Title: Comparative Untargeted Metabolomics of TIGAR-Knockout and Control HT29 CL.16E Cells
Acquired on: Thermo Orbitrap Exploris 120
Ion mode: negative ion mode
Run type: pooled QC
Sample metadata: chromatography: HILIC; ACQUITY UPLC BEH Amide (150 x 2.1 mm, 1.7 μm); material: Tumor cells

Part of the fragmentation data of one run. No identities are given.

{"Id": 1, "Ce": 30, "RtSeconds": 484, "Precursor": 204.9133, "MZ": [56.9957,59.0138,201.0710,202.0788,203.0864,204.9128], "intensity": [19,4,14,100,53,23]}

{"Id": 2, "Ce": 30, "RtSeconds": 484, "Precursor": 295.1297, "MZ": [113.0612,126.0562,157.0506,188.9399,197.0938,201.0712,202.0552,202.0788,203.0860,206.9500,268.9529,276.8781], "intensity": [4,12,4,17,13,13,6,100,48,8,3,19]}

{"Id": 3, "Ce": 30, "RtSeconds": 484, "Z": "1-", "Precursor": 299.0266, "MZ": [201.0712,202.0788,203.0861,282.9952,299.0267], "intensity": [17,100,53,40,53]}

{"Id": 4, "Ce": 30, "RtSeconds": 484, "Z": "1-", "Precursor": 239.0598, "MZ": [91.0221,116.9286,117.9288,195.1153,201.0715,202.0788,203.0866,223.0053,223.0283,223.0565,224.0293], "intensity": [8,4,2,2,8,57,26,2,100,3,12]}

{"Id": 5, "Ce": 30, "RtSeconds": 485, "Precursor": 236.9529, "MZ": [62.8939,116.9286,117.9287,140.9928,190.1665,200.9317,201.0716,202.0788,203.0867], "intensity": [2,100,4,2,2,3,16,76,36]}

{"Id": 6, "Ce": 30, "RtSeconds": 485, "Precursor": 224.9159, "MZ": [82.0245,84.0455,108.9907,126.0562,127.0606,162.0939,198.9374,201.0718,202.0788,202.1023,203.0870], "intensity": [3,4,4,47,3,3,33,14,100,5,51]}

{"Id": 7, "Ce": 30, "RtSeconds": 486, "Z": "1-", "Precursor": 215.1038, "MZ": [58.9829,64.9761,96.9695,126.0562,154.9467,197.0934,201.0708,202.0788,203.0865,215.1044], "intensity": [3,3,5,33,3,10,16,100,52,16]}

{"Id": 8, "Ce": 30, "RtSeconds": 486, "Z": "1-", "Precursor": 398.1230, "MZ": [58.9263,61.9883,137.1001,171.9103,201.0722,202.0788,203.0865,256.0565,261.0632,345.3346], "intensity": [3,66,3,3,19,100,58,3,3,3]}

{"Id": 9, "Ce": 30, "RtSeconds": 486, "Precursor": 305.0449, "MZ": [74.0858,128.0348,143.0466,160.0075,201.0717,202.0551,202.0788,203.0862,264.9107,286.9181,287.9175], "intensity": [2,4,4,5,15,5,100,50,4,11,3]}

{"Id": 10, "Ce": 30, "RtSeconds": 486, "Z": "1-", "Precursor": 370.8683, "MZ": [61.9884,145.1598,201.0710,202.0788,202.1024,203.0862,352.8573,370.8702], "intensity": [3,2,19,100,5,60,3,32]}

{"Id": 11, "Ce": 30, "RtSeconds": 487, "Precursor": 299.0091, "MZ": [150.9891,201.0718,202.0788,203.0860,243.9040,282.9947,283.9952], "intensity": [4,18,100,55,3,38,5]}

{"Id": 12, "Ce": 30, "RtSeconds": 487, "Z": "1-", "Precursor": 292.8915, "MZ": [202.0788,203.0862,274.8808,275.8805,292.8914], "intensity": [14,7,100,11,20]}

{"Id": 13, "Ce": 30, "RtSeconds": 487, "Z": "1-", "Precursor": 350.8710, "MZ": [61.0845,61.9605,116.9287,117.9293,188.9406,201.0719,202.0788,203.0865,206.9492,253.8908,294.9041,310.8795,312.9160], "intensity": [3,2,25,3,2,20,100,50,3,2,9,7,6]}

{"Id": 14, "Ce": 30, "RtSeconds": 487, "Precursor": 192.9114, "MZ": [51.5885,102.1821,130.6342,157.0024,174.9007,192.9115], "intensity": [12,10,9,13,60,100]}

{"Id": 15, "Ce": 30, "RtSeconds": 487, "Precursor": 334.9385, "MZ": [85.1021,175.1569,188.9410,201.0716,202.0788,203.0864,215.0571,294.9037,312.9154,316.9287,334.9388], "intensity": [3,3,4,20,100,52,3,23,18,10,21]}

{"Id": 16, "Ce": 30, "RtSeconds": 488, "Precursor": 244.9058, "MZ": [70.0764,154.9481,188.9393,201.0710,202.0788,203.0863,204.9133,206.9499,226.9508], "intensity": [2,3,30,17,100,50,13,19,25]}

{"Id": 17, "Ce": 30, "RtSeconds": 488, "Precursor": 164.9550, "MZ": [97.9694,98.9632,121.0296,149.0097,164.9549], "intensity": [1,21,15,5,100]}

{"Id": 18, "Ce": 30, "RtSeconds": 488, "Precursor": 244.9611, "MZ": [69.9909,102.9957,162.9612,178.8954,188.9392,201.0712,202.0788,202.1023,203.0866,204.9141,206.9504,226.9506,244.9614], "intensity": [3,2,2,3,22,16,100,4,48,16,19,22,18]}

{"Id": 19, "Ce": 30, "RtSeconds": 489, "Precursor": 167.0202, "MZ": [68.9957,73.0622,76.9701,85.0406,124.0774,148.9733,149.0094,149.9738,167.0205], "intensity": [5,2,3,3,3,100,2,7,3]}

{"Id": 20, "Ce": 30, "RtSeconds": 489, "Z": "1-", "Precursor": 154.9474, "MZ": [41.9984,85.0957,92.0505,113.0606,136.9370,154.9474], "intensity": [1,1,1,1,1,100]}

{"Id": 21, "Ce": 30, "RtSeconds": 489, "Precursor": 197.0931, "MZ": [126.0561,154.9474,178.9838,179.9840], "intensity": [9,14,100,9]}

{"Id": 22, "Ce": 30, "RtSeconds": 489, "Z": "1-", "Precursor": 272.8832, "MZ": [116.9286,117.9289,201.0716,202.0788,203.0860,254.8738,272.8828], "intensity": [100,5,13,64,33,4,18]}

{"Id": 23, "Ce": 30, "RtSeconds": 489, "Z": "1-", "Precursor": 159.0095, "MZ": [70.8895,78.9591,119.0170,121.1151,129.0562,132.0318,133.0272,140.0722,156.9945,159.0094], "intensity": [13,100,74,11,17,11,47,13,10,96]}

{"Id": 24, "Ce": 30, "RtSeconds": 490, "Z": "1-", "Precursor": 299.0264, "MZ": [54.0544,78.9593,118.0522,150.9890,165.1820,186.7909,201.0733,202.0586,202.0788,203.0862,208.9753,282.9955,283.9957,299.0267], "intensity": [3,3,2,4,2,2,11,2,100,45,2,37,4,49]}

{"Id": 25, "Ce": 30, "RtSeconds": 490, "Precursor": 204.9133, "MZ": [56.9958,59.0141,137.1385,201.0718,202.0788,203.0861,204.9140], "intensity": [13,4,3,15,100,44,14]}

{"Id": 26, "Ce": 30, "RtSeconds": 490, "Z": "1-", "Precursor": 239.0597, "MZ": [91.0218,116.9289,195.1147,201.0708,202.0788,203.0866,223.0282,223.0566,224.0289], "intensity": [8,3,3,10,64,28,100,3,11]}

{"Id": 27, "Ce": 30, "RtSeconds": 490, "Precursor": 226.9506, "MZ": [80.8934,158.9854,187.0219,201.0700,202.0788,203.0863,223.9433,226.9507], "intensity": [3,2,2,16,100,45,3,26]}

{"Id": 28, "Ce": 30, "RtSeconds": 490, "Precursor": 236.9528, "MZ": [63.9733,78.9591,116.9286,117.9289,162.9163,201.0715,202.0788,202.1022,203.0863,218.9110], "intensity": [2,3,100,7,2,12,86,5,41,4]}

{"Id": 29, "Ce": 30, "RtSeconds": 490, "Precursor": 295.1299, "MZ": [126.0566,157.0505,188.9397,197.0937,201.0713,202.0788,203.0864,276.8792,281.8254], "intensity": [10,5,6,10,14,100,48,19,3]}

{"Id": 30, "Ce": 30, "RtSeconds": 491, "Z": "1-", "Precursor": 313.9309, "MZ": [54.8929,61.9884,116.9287,201.0719,202.0788,203.0867,269.1500,276.8770], "intensity": [3,27,9,14,100,58,3,4]}

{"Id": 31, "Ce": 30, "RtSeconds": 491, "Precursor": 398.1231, "MZ": [61.9885,99.0209,201.0705,202.0788,202.1024,203.0862,204.9365], "intensity": [64,3,16,100,5,43,3]}

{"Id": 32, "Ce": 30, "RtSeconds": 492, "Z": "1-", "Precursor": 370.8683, "MZ": [61.9885,201.0718,202.0788,203.0860,220.7572,272.3069,352.8595,370.8686], "intensity": [4,16,100,45,3,3,5,34]}

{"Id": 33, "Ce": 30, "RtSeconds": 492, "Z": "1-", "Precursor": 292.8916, "MZ": [202.0788,203.0866,221.1552,274.8809,275.8803,292.8918], "intensity": [10,4,2,100,12,18]}

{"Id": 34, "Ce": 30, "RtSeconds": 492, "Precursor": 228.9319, "MZ": [162.9608,188.9393,201.0706,202.0788,203.0860,206.9501], "intensity": [4,70,18,100,47,49]}

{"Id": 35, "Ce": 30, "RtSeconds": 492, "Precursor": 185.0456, "MZ": [56.9728,97.0661,112.0407,113.9648,114.9583,124.0762,141.0560,145.0988,157.0512,166.9838,185.0476], "intensity": [4,8,3,3,100,5,3,2,2,18,3]}

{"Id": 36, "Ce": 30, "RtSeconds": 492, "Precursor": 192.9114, "MZ": [82.0664,157.0019,174.0770,174.9010,192.9114], "intensity": [14,18,11,52,100]}

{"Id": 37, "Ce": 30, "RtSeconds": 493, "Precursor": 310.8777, "MZ": [99.0588,126.0567,149.9725,188.9397,201.0715,202.0788,203.0865,204.9128,206.9497,207.1152,266.1519,274.8811,275.8811,292.8912], "intensity": [3,4,3,12,17,100,61,8,7,4,7,55,5,23]}

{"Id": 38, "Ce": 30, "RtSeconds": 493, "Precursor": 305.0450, "MZ": [50.9471,68.1014,128.0362,134.0029,143.0465,160.0076,165.0681,167.0314,201.0705,202.0788,203.0860,250.7623,262.0168,286.9172,287.9150], "intensity": [3,3,5,3,5,6,3,3,15,100,38,2,3,17,5]}

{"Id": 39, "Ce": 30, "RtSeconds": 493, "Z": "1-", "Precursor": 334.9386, "MZ": [73.9560,74.8848,201.0708,202.0788,203.0866,215.0579,294.9052,312.9149,316.9306,334.9396], "intensity": [3,3,18,100,66,4,18,13,9,23]}

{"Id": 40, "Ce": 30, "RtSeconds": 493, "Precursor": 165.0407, "MZ": [75.0093,98.9632,121.0294,127.8931,149.0094,165.0407], "intensity": [4,100,71,4,24,9]}

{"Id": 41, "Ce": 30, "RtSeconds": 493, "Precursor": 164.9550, "MZ": [53.0423,53.9739,56.0253,75.0088,98.9633,121.0295,149.0094,164.9549], "intensity": [1,1,1,1,22,15,6,100]}

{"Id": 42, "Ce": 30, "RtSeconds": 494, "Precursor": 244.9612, "MZ": [188.9395,201.0714,202.0552,202.0788,203.0866,204.9140,206.9510,226.9503,244.9608], "intensity": [23,12,5,100,53,11,12,25,25]}

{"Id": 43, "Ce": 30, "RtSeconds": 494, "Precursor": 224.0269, "MZ": [84.0453,126.0561,127.9821,180.9812,198.9375,201.0711,202.0788,203.0860,224.0287], "intensity": [5,52,3,8,17,15,100,54,39]}

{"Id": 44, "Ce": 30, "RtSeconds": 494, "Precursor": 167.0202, "MZ": [68.9957,138.9524,148.9732,149.0093,149.9729,167.0217], "intensity": [4,2,100,2,7,3]}

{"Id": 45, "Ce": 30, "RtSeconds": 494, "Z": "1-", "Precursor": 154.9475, "MZ": [49.9085,90.9716,154.9474], "intensity": [1,1,100]}

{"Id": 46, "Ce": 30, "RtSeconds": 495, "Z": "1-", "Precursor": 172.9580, "MZ": [78.9590,131.0827,154.9474,155.9469,156.9435,172.9580], "intensity": [2,4,100,22,8,9]}

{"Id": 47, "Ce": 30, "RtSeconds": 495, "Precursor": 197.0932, "MZ": [126.0560,154.9473,178.9836,179.9840], "intensity": [11,14,100,9]}

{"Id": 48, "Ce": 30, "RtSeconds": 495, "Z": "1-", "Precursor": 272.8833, "MZ": [116.9286,117.9285,201.0702,202.0788,202.1022,203.0864,272.8831], "intensity": [79,4,15,100,5,56,15]}

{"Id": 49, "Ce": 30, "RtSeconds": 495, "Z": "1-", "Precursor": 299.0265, "MZ": [55.8980,122.8568,201.0706,202.0552,202.0788,203.0860,268.8719,282.9944,283.9974,299.0268], "intensity": [3,3,16,6,100,53,3,46,5,54]}

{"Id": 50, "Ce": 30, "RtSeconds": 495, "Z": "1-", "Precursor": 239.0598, "MZ": [91.0220,96.9700,116.9288,201.0709,202.0788,203.0860,223.0284,223.0568,224.0283], "intensity": [8,3,3,10,57,29,100,3,13]}

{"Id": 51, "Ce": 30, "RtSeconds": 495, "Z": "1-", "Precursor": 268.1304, "MZ": [58.0299,70.0295,124.0412,125.0725,126.0566,141.0667,143.0823,171.8275,172.0162,188.9396,197.0932,201.0703,202.0788,202.1023,203.0863,206.9507,228.9315,268.1317], "intensity": [4,4,4,5,19,5,14,3,3,10,14,16,100,6,50,5,15,3]}

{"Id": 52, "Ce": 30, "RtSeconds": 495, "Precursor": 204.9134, "MZ": [46.0379,56.9959,183.0220,198.9230,201.0706,202.0788,203.0860,204.9137], "intensity": [3,7,3,3,14,100,47,11]}

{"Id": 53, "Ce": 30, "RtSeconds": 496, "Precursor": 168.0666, "MZ": [86.9295,98.0253,112.0409,148.9734,149.9731,150.9712,150.9891,158.8216,168.0670], "intensity": [7,12,14,100,35,19,9,6,19]}

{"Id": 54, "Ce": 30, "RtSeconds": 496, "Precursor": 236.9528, "MZ": [78.9591,116.9285,117.9287,201.0714,202.0788,203.0862,218.9118], "intensity": [3,52,4,18,100,56,3]}

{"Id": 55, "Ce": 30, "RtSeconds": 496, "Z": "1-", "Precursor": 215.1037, "MZ": [68.0110,96.9697,115.0228,126.0558,151.9362,197.0935,201.0705,202.0551,202.0788,203.0861,215.1046], "intensity": [3,3,2,31,3,8,19,6,100,54,13]}

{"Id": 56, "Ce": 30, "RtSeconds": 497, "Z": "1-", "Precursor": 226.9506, "MZ": [141.8491,201.0711,202.0788,202.1022,202.9769,203.0860,226.9509], "intensity": [3,16,100,5,3,55,18]}

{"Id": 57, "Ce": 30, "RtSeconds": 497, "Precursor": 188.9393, "MZ": [47.8372,61.6512,69.4195,71.6851,102.0563,105.0529,123.2524,152.6041,165.6237,170.3600], "intensity": [28,29,32,26,100,29,27,25,30,28]}

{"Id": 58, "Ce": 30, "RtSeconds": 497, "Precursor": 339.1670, "MZ": [78.9589,96.9699,126.0566,195.0791,197.0935,201.0712,202.0788,203.0868,241.0126,312.8810,319.0692], "intensity": [4,5,4,4,3,17,100,51,13,4,2]}

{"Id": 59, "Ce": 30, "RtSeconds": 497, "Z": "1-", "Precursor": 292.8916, "MZ": [126.0567,201.0711,202.0551,202.0788,203.0861,220.1476,221.1553,236.1054,274.8810,275.8807,292.8918], "intensity": [3,7,2,38,20,3,7,8,100,13,18]}

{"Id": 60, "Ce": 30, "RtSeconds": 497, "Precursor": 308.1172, "MZ": [102.0562,119.0170,171.0668,189.0770,201.0710,202.0788,203.0858], "intensity": [14,5,3,3,20,100,47]}

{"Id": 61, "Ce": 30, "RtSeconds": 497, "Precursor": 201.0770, "MZ": [85.0299,113.9869,183.0040], "intensity": [100,87,84]}

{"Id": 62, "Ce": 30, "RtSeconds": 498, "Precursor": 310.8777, "MZ": [55.9098,188.9393,201.0723,202.0788,203.0863,204.9140,206.9499,207.1140,274.8818,292.8930], "intensity": [2,7,17,100,55,5,4,3,14,6]}

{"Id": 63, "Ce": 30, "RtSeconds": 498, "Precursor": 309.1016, "MZ": [102.0562,119.0169,127.0763,166.9447,171.0669,189.0768,201.0704,202.0551,202.0788,203.0862], "intensity": [10,3,3,2,7,7,19,5,100,53]}
